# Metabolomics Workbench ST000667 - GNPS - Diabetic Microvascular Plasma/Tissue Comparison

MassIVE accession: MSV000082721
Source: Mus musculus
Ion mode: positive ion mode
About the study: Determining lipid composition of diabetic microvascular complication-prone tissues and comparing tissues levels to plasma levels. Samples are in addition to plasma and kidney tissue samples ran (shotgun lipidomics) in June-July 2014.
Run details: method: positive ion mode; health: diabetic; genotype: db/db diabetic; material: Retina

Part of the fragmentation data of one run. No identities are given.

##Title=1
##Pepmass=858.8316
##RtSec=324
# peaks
519.485 : 999
673.516 : 248
709.482 : 100

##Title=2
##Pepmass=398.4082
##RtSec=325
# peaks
59.064 : 999
340.357 : 344
340.378 : 32
398.412 : 268

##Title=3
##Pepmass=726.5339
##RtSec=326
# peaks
459.400 : 51
531.486 : 209
532.490 : 999
543.435 : 43
667.426 : 39

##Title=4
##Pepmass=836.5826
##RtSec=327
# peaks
184.074 : 114
649.515 : 37
650.517 : 50
651.522 : 387
669.488 : 31
695.505 : 48
778.535 : 999

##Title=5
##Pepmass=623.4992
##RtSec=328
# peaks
59.061 : 6
123.119 : 8
131.084 : 13
195.038 : 28
235.064 : 8
313.284 : 18
371.050 : 115
390.323 : 10
392.349 : 62
430.085 : 5
458.401 : 131
565.328 : 18
623.498 : 999

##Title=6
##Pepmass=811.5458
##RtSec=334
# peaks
339.289 : 55
340.292 : 51
625.512 : 121
626.518 : 999
670.481 : 43

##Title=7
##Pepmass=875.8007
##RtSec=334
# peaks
184.074 : 407
854.565 : 999
855.564 : 739

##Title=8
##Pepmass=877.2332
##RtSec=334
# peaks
184.073 : 999
599.506 : 873
857.578 : 175

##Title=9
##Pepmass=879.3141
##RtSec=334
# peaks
86.098 : 34
125.000 : 59
184.073 : 999
185.076 : 72
875.741 : 30
876.742 : 36

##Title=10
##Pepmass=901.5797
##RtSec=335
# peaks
696.499 : 61
717.482 : 183
718.486 : 999
841.475 : 87
842.478 : 981

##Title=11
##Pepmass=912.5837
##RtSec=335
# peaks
725.550 : 104
726.551 : 177
727.555 : 999

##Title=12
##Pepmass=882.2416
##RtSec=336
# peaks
125.001 : 44
184.073 : 999
185.076 : 328
186.078 : 187
696.502 : 50
697.512 : 79
878.565 : 87
878.746 : 33
879.564 : 92

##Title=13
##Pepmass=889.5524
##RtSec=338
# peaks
184.073 : 144
717.481 : 164
841.473 : 149
878.564 : 999
879.569 : 111
880.573 : 141
881.574 : 114
882.577 : 53
889.553 : 113

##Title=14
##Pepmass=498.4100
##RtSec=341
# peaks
137.097 : 35
147.084 : 32
165.090 : 999
193.085 : 301
211.095 : 481
372.973 : 170
463.379 : 829
480.441 : 33
498.413 : 310

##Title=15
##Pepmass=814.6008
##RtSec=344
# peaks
184.073 : 128
625.513 : 56
673.505 : 124
756.548 : 999
814.599 : 181

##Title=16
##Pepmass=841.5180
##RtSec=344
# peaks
184.073 : 86
652.546 : 51
697.505 : 151
698.507 : 484
699.508 : 321
700.512 : 999
782.558 : 49
783.554 : 182
830.532 : 32
830.568 : 39

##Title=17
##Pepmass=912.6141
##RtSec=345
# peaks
184.073 : 94
725.545 : 30
726.548 : 66
727.552 : 399
854.562 : 999

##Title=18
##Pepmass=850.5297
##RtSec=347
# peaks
184.073 : 206
695.500 : 495
792.548 : 999
850.537 : 547

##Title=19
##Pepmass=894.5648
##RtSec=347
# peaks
695.500 : 879
836.519 : 980
894.568 : 999

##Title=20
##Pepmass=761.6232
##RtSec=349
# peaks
184.073 : 297
703.568 : 999
761.621 : 122

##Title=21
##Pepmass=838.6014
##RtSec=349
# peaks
184.073 : 132
695.496 : 59
696.501 : 129
697.504 : 876
780.548 : 999

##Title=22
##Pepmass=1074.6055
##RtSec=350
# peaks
184.073 : 98
520.502 : 44
693.506 : 67
722.542 : 178
723.046 : 342
723.542 : 76
741.519 : 86
814.570 : 84
865.518 : 40
880.580 : 999
1074.605 : 245

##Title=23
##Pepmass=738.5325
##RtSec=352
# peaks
311.258 : 104
597.486 : 999

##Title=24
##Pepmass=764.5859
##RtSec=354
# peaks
184.073 : 183
706.532 : 999
764.584 : 145

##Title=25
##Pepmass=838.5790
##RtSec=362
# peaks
651.530 : 119
652.534 : 217
653.537 : 999
697.514 : 474

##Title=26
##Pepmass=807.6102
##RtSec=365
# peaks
86.099 : 36
125.001 : 88
184.074 : 999
184.963 : 49
185.077 : 372
804.976 : 202

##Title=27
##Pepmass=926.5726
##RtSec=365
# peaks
184.075 : 118
732.549 : 999
806.576 : 38
926.572 : 285

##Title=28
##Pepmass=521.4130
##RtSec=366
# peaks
116.965 : 65
121.026 : 150
163.039 : 154
181.048 : 460
183.069 : 75
195.037 : 105
213.082 : 110
237.082 : 70
433.331 : 870
465.355 : 999
465.384 : 163

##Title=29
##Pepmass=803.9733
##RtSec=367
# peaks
184.073 : 723
185.076 : 103
367.190 : 43
745.550 : 213
782.563 : 889
783.565 : 999
783.591 : 120

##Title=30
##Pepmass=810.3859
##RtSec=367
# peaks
125.001 : 61
184.073 : 999
185.076 : 346
186.078 : 258
187.081 : 54
625.505 : 42
629.508 : 66
806.570 : 197
807.574 : 154

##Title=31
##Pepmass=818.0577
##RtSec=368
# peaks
184.073 : 315
550.328 : 44
627.528 : 64
628.536 : 141
645.479 : 169
646.481 : 104
674.517 : 61
675.516 : 45
676.523 : 300
759.561 : 247
769.472 : 185
770.474 : 129
806.563 : 999
807.566 : 663
818.048 : 115

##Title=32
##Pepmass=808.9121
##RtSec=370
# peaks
125.000 : 41
184.073 : 999
185.076 : 357
186.077 : 136
805.968 : 66

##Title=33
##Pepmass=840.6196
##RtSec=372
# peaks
184.073 : 131
655.550 : 73
782.565 : 999
840.613 : 141

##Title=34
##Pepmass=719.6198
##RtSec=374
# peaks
184.073 : 999
185.075 : 332
186.077 : 131
701.581 : 32

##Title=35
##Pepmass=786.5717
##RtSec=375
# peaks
164.008 : 43
184.073 : 163
185.076 : 74
186.078 : 53
313.271 : 22
487.219 : 20
623.497 : 240
645.479 : 633
663.485 : 35
743.458 : 356
786.572 : 999

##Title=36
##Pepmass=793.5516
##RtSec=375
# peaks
184.071 : 174
603.537 : 51
604.532 : 65
623.501 : 152
624.505 : 666
645.484 : 137
645.502 : 49
652.523 : 56
735.560 : 116
745.456 : 45
758.547 : 42
758.579 : 65
759.579 : 122
760.569 : 174
782.542 : 46
782.577 : 54
784.567 : 46
793.559 : 999

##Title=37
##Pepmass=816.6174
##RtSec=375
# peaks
184.073 : 138
758.563 : 999
816.616 : 142

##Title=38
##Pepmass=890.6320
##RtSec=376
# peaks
184.073 : 114
832.579 : 999
890.631 : 137

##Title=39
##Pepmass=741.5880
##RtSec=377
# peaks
184.073 : 438
185.075 : 39
314.262 : 79
547.518 : 712
598.592 : 105
599.501 : 118
600.504 : 999
626.511 : 68

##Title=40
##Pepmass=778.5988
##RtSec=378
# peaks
184.073 : 345
623.500 : 999
637.519 : 42
720.547 : 687

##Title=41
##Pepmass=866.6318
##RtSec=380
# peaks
184.074 : 111
808.581 : 999
866.633 : 143

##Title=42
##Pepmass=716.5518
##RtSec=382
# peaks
184.074 : 347
575.502 : 836
716.549 : 999

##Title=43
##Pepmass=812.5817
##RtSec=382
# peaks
341.304 : 102
627.531 : 999
649.515 : 64
671.497 : 161
769.473 : 108

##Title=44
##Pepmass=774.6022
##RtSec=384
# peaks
184.073 : 184
387.288 : 69
388.262 : 31
633.519 : 82
716.555 : 999

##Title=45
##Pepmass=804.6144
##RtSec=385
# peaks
184.073 : 152
649.516 : 50
746.564 : 999
804.609 : 273

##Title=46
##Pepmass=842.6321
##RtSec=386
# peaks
184.073 : 120
784.581 : 999
842.631 : 147

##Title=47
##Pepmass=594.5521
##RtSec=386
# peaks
59.063 : 244
262.253 : 52
518.488 : 36
594.555 : 999

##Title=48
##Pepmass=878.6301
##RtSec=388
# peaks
184.073 : 137
820.578 : 999
878.632 : 159

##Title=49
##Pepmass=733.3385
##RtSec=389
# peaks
125.000 : 43
184.073 : 999
185.076 : 176

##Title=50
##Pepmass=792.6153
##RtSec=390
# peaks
184.073 : 193
651.527 : 96
734.563 : 999

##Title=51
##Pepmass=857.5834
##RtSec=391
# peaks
184.071 : 87
655.567 : 38
674.510 : 145
675.530 : 710
734.572 : 27
797.504 : 42
798.510 : 271
799.576 : 56
840.564 : 119
857.581 : 999

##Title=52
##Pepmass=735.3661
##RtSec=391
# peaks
86.099 : 34
125.001 : 71
184.074 : 999
185.076 : 157
733.205 : 34

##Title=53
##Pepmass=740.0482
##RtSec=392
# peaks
184.072 : 999
185.079 : 829
186.079 : 966
187.080 : 439
188.079 : 190
188.098 : 102
599.496 : 408
681.492 : 48

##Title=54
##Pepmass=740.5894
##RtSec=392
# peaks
184.083 : 63
185.078 : 61
186.077 : 88
187.083 : 47
313.274 : 114
551.504 : 75
557.504 : 84
599.502 : 999
681.519 : 31

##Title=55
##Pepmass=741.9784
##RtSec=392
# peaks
184.073 : 618
185.082 : 65
313.271 : 80
425.268 : 66
552.520 : 123
600.464 : 65
600.505 : 294
601.520 : 999
601.580 : 39
731.598 : 679
732.607 : 43
732.626 : 43
734.570 : 851
735.584 : 244

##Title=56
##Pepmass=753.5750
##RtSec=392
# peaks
184.077 : 65
239.236 : 52
350.178 : 42
419.256 : 201
478.269 : 166
478.328 : 999
479.321 : 49
497.299 : 75
518.297 : 51
551.502 : 302
570.521 : 381
625.408 : 105
625.430 : 97
640.275 : 118
694.511 : 756
713.426 : 70
713.452 : 282
734.563 : 56

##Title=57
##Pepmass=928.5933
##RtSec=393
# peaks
184.074 : 113
734.567 : 999
928.594 : 197

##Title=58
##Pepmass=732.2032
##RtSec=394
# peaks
125.000 : 33
184.073 : 999

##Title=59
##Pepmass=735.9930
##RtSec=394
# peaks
86.098 : 41
125.000 : 95
184.073 : 999
184.962 : 40
185.076 : 348
733.210 : 86

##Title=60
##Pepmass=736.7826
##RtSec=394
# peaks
125.000 : 71
184.074 : 999
185.076 : 600
186.078 : 346
734.209 : 118
